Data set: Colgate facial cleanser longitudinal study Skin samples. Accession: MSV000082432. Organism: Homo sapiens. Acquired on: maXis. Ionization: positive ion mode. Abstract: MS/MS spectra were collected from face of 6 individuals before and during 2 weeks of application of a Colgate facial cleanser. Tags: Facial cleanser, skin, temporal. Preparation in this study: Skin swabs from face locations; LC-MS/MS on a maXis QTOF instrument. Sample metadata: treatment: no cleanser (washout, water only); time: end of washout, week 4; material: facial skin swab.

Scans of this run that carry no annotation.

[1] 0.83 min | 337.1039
128.0379 37
139.0035 82
155.0722 19
181.0475 99
192.0216 90
205.0889 170
230.8947 84
234.1293 70
235.1428 84
253.1165 73
254.9697 72
279.1635 77
307.9796 118
319.1314 55
323.1389 31
335.1255 31
337.1073 999

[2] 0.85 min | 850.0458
155.9859 36
175.1194 37
227.9160 60
228.9107 55
235.0900 33
250.9074 32
256.9084 42
317.9345 51
318.9433 34
319.9337 46
328.9569 35
339.9390 78
359.0301 46
365.8599 32
381.9629 32
431.9456 79
451.9568 111
452.8938 36
462.7295 37
499.1198 33
523.9325 53
543.9634 60
561.9595 39
563.9496 49
564.0099 49
635.9969 36
655.9907 46
675.9854 142
682.8985 40
693.9927 34
695.9879 65
808.0004 999
809.0021 200
809.9794 42
810.0544 34
850.0577 422

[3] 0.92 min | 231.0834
99.0433 57
126.0902 41
129.8609 21
132.1066 85
164.9025 68
166.9102 47
199.1111 85
203.1264 85
231.0830 999

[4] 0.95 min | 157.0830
116.0709 336
152.9077 42
157.0852 999

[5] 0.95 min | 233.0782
84.0822 100
99.0418 59
163.0722 50
173.0824 51
189.1255 61
191.9345 77
199.1058 82
215.1224 57
215.1976 70
217.0249 46
217.1093 152
233.0785 999

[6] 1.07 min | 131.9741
86.0955 433
113.0571 53
113.9634 571
114.0625 156
131.9729 999

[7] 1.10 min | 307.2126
137.0046 82
153.0043 166
171.0107 203
173.0058 65
205.0876 73
206.1125 42
210.1466 56
223.1150 182
224.1192 49
229.0602 28
233.1825 67
239.0846 58
239.1144 208
248.0053 13
250.1096 72
260.0554 19
261.1594 38
262.9617 27
263.0384 43
273.1552 34
289.1585 31
289.2038 58
305.0473 70
305.1556 80
307.2137 999

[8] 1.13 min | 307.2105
107.0727 168
121.0128 226
122.0145 211
153.0017 186
155.0210 107
171.0157 999
173.0430 64
174.0750 186
214.1528 261
223.1170 498
224.1144 82
229.1145 107
239.1082 365
247.1391 190
254.1533 64
286.0406 190
305.1570 104
305.2524 150

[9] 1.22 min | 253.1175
115.0783 162
120.0821 112
154.9896 107
166.0901 170
167.1484 101
184.9478 129
194.1072 109
207.1071 117
208.0939 91
214.9528 109
216.8370 66
218.1083 122
229.9978 107
235.1298 99
236.0919 104
236.9393 84
244.2639 46
251.1195 30
253.1166 999

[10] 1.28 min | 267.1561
95.0815 635
127.0752 663
131.9736 709
140.0488 663
143.0842 570
177.1412 215
179.0671 392
183.0959 999
207.0584 467
228.0526 644
229.0416 560
233.1003 345
249.1137 224
249.1495 140
265.1354 570

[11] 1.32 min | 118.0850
117.0559 164
117.9437 173
118.0330 221
118.0468 203
118.0674 445
118.0840 999
118.1208 170

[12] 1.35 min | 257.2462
113.0547 189
139.1081 152
141.0884 180
161.1429 56
163.1081 205
183.1026 140
189.0236 146
191.9532 202
199.1031 171
220.9184 74
222.9429 149
239.1490 155
248.0202 56
257.2497 999

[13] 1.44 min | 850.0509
205.0987 40
227.9262 28
228.9124 51
234.9749 35
245.9413 31
248.9120 50
267.1310 27
269.9357 27
278.9815 28
288.0018 27
289.9396 35
295.1277 33
299.9146 27
320.9339 34
328.9629 47
339.9480 34
348.9669 31
357.9648 28
359.9448 44
399.0446 27
411.9453 27
433.9402 34
481.0067 39
516.9643 35
523.9716 55
543.9592 52
544.9633 32
563.9721 73
604.9756 27
626.0224 37
655.9612 34
675.9934 52
808.0013 999
809.0046 190
809.0377 161
850.0572 361

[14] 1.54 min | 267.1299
79.9222 32
131.9714 157
151.0159 30
167.1000 146
175.0006 100
183.0980 297
191.1059 91
194.1888 94
235.2035 125
239.1445 109
242.9065 77
245.0029 89
249.1200 80
250.1316 126
251.0857 96
251.2301 53
262.0517 59
265.0703 109
265.1363 78
267.1274 999

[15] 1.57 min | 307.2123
120.0791 118
121.0128 129
133.0526 89
137.0133 159
144.9850 95
153.0017 237
156.0191 89
171.0150 287
178.0591 53
205.8529 26
223.0932 102
223.1197 188
224.1664 56
225.9088 77
229.1931 70
239.1189 82
247.1284 52
264.0772 49
271.0594 77
289.2827 37
291.0415 69
295.1837 26
301.1672 62
305.1042 33
305.1584 178
305.2407 80
307.2080 999

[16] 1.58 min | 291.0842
99.0580 231
118.9979 242
123.0421 154
132.0990 221
139.0382 519
140.0456 200
147.0470 165
149.0557 260
151.9688 214
160.0591 168
161.0612 186
165.0555 442
171.0107 123
179.0670 186
182.0735 189
207.0687 347
211.1358 161
221.1040 172
227.1597 63
235.0363 266
235.1280 102
244.0552 270
266.9924 189
269.0741 203
272.2176 260
273.0689 151
274.0473 95
289.1347 105
291.0818 999

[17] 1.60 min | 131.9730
113.1011 722
113.9624 999
131.9746 578

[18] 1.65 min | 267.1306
120.0336 47
132.0012 121
161.0902 187
166.9930 137
205.1228 148
207.0930 121
209.1259 137
244.0280 208
244.2387 47
251.8058 47
267.1281 999

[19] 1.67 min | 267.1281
120.0787 883
153.1619 999
186.1269 209
203.0840 836
207.0872 476
209.0734 790
242.8988 616
244.0275 569
244.8996 383
245.0119 592
248.1149 767
248.1622 616
249.0998 569
249.1524 894
251.1056 395
255.0365 441
256.9471 616
265.1429 569

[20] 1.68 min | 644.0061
255.9460 273
269.1225 681
283.0226 863
313.0714 575
321.2354 969
322.1095 999
326.0943 212
331.8838 273
339.1191 772
347.1851 681
360.3236 666
365.0168 424
433.2040 636
473.2465 469
490.1868 273
495.1028 424
504.1677 227
533.0905 818
583.3496 273
595.3234 712
600.0958 273

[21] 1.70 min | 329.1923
169.0501 136
179.1103 196
211.1822 202
242.0762 238
268.0713 221
270.1364 169
272.2234 50
277.1771 191
281.1277 94
281.1601 163
283.1774 183
284.1657 127
287.9779 155
293.1174 80
307.1723 191
307.2050 147
326.9105 183
327.1486 116
327.1790 144
327.1941 152
329.1962 999

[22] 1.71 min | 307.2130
117.0941 43
121.0161 22
137.0587 37
153.0024 44
171.0163 243
172.9905 47
188.0781 13
189.0716 64
205.0975 38
221.1001 41
223.1260 47
230.1548 38
236.0204 43
239.1163 141
240.1125 27
241.1011 23
271.0824 41
276.0885 18
277.1286 45
289.1730 31
289.2080 36
297.0547 65
304.1130 33
304.1567 21
305.0496 30
305.1526 305
305.2476 20
307.2120 999

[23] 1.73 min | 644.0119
191.0707 305
212.8703 260
219.8248 90
299.0903 130
300.9292 320
311.0824 150
317.1660 185
319.1956 205
321.1431 195
334.8877 140
337.1049 130
344.1107 315
350.1523 135
354.0073 170
373.1256 210
383.0049 355
386.9758 90
418.9167 90
425.1852 355
427.0284 380
433.0483 205
443.0800 140
493.2292 250
499.1357 235
530.2089 225
609.9764 90
644.0208 999

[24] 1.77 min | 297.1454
91.0543 185
131.0704 127
136.0779 208
165.0459 48
177.0866 213
209.0760 223
222.1847 120
231.1080 122
237.1169 115
244.1273 31
252.1285 120
257.2440 129
271.0630 41
279.0994 120
279.1393 359
279.2194 91
280.1472 108
282.9587 55
283.1786 79
285.0685 122
295.0709 132
295.1259 311
295.2288 156
297.1463 999

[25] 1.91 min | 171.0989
111.0718 120
126.9738 173
171.1013 999

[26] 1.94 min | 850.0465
202.0801 47
227.9204 58
229.9372 41
237.9847 40
238.9594 41
245.9367 110
247.9325 66
254.9748 42
268.9150 47
277.9400 46
291.0943 46
299.9233 82
314.9833 44
335.9426 47
337.9555 58
348.9758 47
357.9637 58
360.9293 61
411.9387 94
440.0431 51
451.9618 83
471.9525 77
472.9475 42
475.1683 45
479.1404 51
501.1783 41
505.2578 50
541.9777 54
543.9600 58
563.9673 132
604.9534 41
655.9736 62
675.9671 61
808.0007 999
808.9898 175
850.0518 426

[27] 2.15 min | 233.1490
172.1339 88
174.0652 135
181.0859 112
182.0229 80
215.0835 120
215.1332 123
216.1582 64
233.1466 999

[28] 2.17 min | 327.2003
103.0305 204
119.0721 220
131.0707 208
133.0855 959
152.1057 256
164.0715 240
177.1087 268
178.1211 196
179.0893 236
181.0470 216
185.0768 212
191.0867 276
199.1121 240
205.1088 260
208.0877 248
209.0987 240
211.1422 351
213.0679 236
215.1431 240
225.0916 264
229.1586 196
240.0903 264
241.1569 327
250.0711 236
256.1745 196
265.1296 216
265.1632 376
269.1358 280
279.1144 220
280.1653 999
289.1099 220
303.0723 204
310.1166 204
311.1002 288
311.1310 667
325.1663 927

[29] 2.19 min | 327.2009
120.0797 66
133.0865 132
136.0772 53
137.1243 92
151.0727 56
156.0744 48
158.0922 46
159.0511 67
165.0951 65
177.1079 101
190.0840 49
193.0159 46
194.1178 57
217.0656 50
219.0318 45
225.0523 47
231.1706 68
239.1469 44
240.1577 52
244.9608 32
245.1336 43
265.1344 56
267.1571 50
268.1656 44
281.1570 32
283.1729 132
286.2718 65
300.1524 42
307.1738 77
309.0460 45
309.1375 36
311.0861 47
311.1550 39
325.1308 139
325.1606 152
327.1995 999

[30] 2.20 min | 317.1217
121.0617 304
125.0624 325
127.0839 235
140.0473 311
143.1040 315
167.0708 235
170.0603 252
181.0443 249
182.0573 432
183.0704 214
184.0723 228
185.0759 218
187.1106 256
188.1059 200
194.0562 695
195.0638 301
197.0793 989
198.0782 235
201.0308 232
203.1066 232
209.0775 999
219.1001 615
220.0381 225
221.0753 366
227.0925 581
235.0993 259
243.1417 280
251.0885 353
260.1464 214
263.0865 695
264.1009 228
281.1016 871
282.1067 422
295.1805 214
299.1078 601
317.1263 560

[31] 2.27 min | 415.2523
89.0579 292
116.0721 155
118.0860 120
120.0791 99
133.0847 327
134.0887 115
149.0939 136
175.1141 84
176.1559 139
177.1131 273
179.0049 147
183.1349 94
184.0715 88
185.0797 109
187.1490 118
197.1189 162
200.1132 164
211.0774 134
215.0557 92
221.1368 197
242.9718 94
251.0875 107
253.0698 109
266.1369 88
267.0271 107
285.0920 111
303.0190 86
312.1590 132
327.2124 113
353.1685 176
354.2256 101
372.2351 153
374.1450 109
380.1360 101
413.2736 92
415.2542 999

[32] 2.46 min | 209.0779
93.0666 999
119.0562 971
149.0573 759
149.1077 253
167.1144 929
173.0997 520
190.1286 675
191.1019 155

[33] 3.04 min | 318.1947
89.0574 264
116.0728 310
127.1138 164
132.0978 189
133.0891 285
134.0925 300
137.0956 150
165.0549 168
167.0339 999
167.0667 121
177.1080 646
183.0984 171
191.0727 150
191.1032 153
210.1576 139
211.0387 175
216.1286 239
219.1602 250
220.0939 203
221.1335 168
223.1318 214
223.1636 161
237.9976 257
242.2512 128
245.1529 125
265.1587 189
272.1408 132
276.9507 146
281.1292 171
283.1543 210
285.0901 175
300.1804 150
301.1630 400
302.1301 128
302.1670 214
308.1923 175

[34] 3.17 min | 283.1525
99.0421 98
125.0612 116
133.1041 96
141.0938 59
143.0043 61
143.1050 87
146.1060 60
162.1349 56
165.0469 67
175.1154 85
183.0765 78
183.1014 82
185.0937 81
193.0123 57
195.1006 53
199.1491 112
202.1077 101
209.0760 61
217.1575 67
223.1735 73
225.0899 74
229.1189 64
235.1741 68
238.1319 75
238.1812 68
243.2290 63
248.1341 115
249.1830 71
253.0855 203
265.0678 84
265.1736 70
266.1825 77
267.1550 57
267.1839 98
271.0715 95
283.1507 999

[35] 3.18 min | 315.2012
108.0485 333
109.0591 289
149.0586 551
151.0358 364
152.0151 271
153.0465 311
168.1462 395
186.1474 541
189.0404 293
212.1653 537
212.2031 386
213.1729 391
220.1312 289
229.1534 946
232.0922 253
237.1608 506
238.1624 524
240.0401 351
249.1488 298
251.1176 284
255.1656 999
256.1683 422
259.0461 311
263.0077 266
279.1409 377
279.1566 449
281.1346 240
281.1635 648
295.2140 262
297.1315 298
297.9500 253
298.0186 284
298.1693 533
311.1488 244
313.1526 417
313.1699 382

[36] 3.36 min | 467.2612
95.0448 97
127.0761 90
133.0852 114
148.0480 103
159.0814 96
167.0636 90
172.0968 117
175.0961 78
177.1141 117
179.1090 82
197.0913 78
198.0485 83
217.1480 91
223.1251 95
237.1844 88
239.1371 81
245.1156 85
251.1599 79
265.1435 156
275.1099 116
282.1647 78
283.1758 120
293.1301 90
331.1596 110
366.2023 101
373.2106 91
381.1859 86
391.2469 101
393.2175 90
429.2421 125
441.1902 77
447.2302 76
451.2207 158
465.2278 208
465.2712 199
467.2566 999

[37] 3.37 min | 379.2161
99.0444 81
102.0545 86
123.0399 90
137.0972 104
145.1062 86
161.0956 78
163.0834 128
175.0648 66
189.1250 77
194.1018 86
194.1246 89
201.1200 95
205.0858 101
207.1088 101
211.1115 95
227.1083 78
232.1698 108
241.1548 83
259.1482 84
260.1129 98
262.0085 68
265.1238 119
274.0507 80
277.1348 84
283.1524 87
285.1160 66
296.2058 78
313.1392 131
317.1735 87
319.1811 95
324.2312 80
343.1407 90
361.1951 149
377.1101 74
377.2104 149
379.2184 999

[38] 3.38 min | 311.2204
87.0540 333
87.0816 338
93.0723 419
95.0858 590
99.0807 363
123.0817 293
123.1183 308
125.0597 383
125.0962 424
127.0750 348
133.0980 343
137.0978 560
139.0465 449
155.0669 328
159.1188 313
161.0938 343
161.1111 323
169.1210 424
171.1159 378
173.0082 383
184.0826 308
187.1113 298
190.1348 424
193.1602 414
211.1675 424
218.1516 283
225.0521 368
251.1076 358
267.1943 333
275.2007 863
291.2013 298
293.2177 474
294.1767 550
309.1531 706
309.1778 999
309.2165 383

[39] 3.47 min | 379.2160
99.0442 48
111.0813 61
145.1052 40
146.0578 48
149.0929 42
159.0758 53
163.0695 45
173.0927 52
183.0965 42
216.0149 61
224.0691 56
225.0744 59
229.1267 42
233.0764 44
238.9617 40
239.1489 59
246.1153 52
249.1168 45
267.0500 60
277.1775 48
279.1584 62
291.1549 82
301.1412 39
305.1493 60
314.2262 41
319.1920 57
321.1556 56
333.1473 42
336.2143 105
359.1543 56
361.2385 42
362.1551 40
377.1447 46
377.2071 216
377.2603 46
379.2171 999

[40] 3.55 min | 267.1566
95.0863 64
105.0716 49
124.1071 55
133.0982 42
145.0987 35
159.1139 47
164.1234 25
172.0954 62
179.1089 58
183.1006 23
190.1573 28
194.9711 21
202.0852 13
205.1601 42
207.1047 45
208.1532 26
220.1360 30
249.1106 68
249.1482 53
249.1927 30
250.1417 40
250.1933 46
250.2589 18
267.1554 999
